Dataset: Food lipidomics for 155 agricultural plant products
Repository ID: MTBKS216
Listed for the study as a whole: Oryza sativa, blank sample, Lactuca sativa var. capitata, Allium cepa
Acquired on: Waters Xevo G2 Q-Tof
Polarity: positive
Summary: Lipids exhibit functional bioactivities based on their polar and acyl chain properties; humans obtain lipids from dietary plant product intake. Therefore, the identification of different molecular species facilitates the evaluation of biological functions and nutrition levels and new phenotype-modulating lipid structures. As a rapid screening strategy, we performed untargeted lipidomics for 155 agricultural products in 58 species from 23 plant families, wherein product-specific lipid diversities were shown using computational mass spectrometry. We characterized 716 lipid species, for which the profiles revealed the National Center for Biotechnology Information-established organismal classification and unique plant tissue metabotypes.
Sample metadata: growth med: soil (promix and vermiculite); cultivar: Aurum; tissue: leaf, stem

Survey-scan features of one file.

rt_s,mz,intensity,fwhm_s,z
760,691.504,3.7e2,3,-
761,170.130,1.1e3,19,-
761,693.447,6.5e2,4,-
761,892.525,5.4e2,2,-
761,715.403,4.2e2,2,-
761,188.951,9.5e2,2,-
761,715.449,3.6e2,1,-
762,712.497,5.9e2,1,-
762,573.484,4.6e2,2,-
762,695.469,4.5e2,3,-
762,689.495,8.6e2,4,-
763,694.444,2.9e2,4,-
763,695.443,3.0e2,5,-
763,711.491,4.2e2,3,-
763,713.503,3.7e2,2,-
763,147.932,1.3e3,18,-
763,573.491,6.0e2,3,-
763,673.481,3.5e2,5,-
764,691.491,6.3e2,2,-
764,710.478,8.7e2,4,-
764,171.136,5.6e2,2,-
764,279.093,4.0e2,2,-
764,717.435,3.4e2,2,-
765,241.203,4.1e2,1,-
765,573.477,5.6e2,3,-
765,573.507,5.3e2,2,-
766,713.493,3.9e2,3,-
766,171.149,3.3e2,3,-
766,716.519,3.7e2,7,-
766,756.559,3.6e2,2,-
766,575.492,3.3e2,1,-
766,717.454,2.9e2,4,-
766,689.496,7.2e2,3,-
766,695.466,4.8e2,2,-
766,279.161,3.1e2,1,-
767,715.507,3.6e2,3,-
767,716.529,3.2e2,3,-
767,577.519,3.0e2,2,-
767,711.459,4.2e2,4,-
768,207.162,4.3e2,2,-
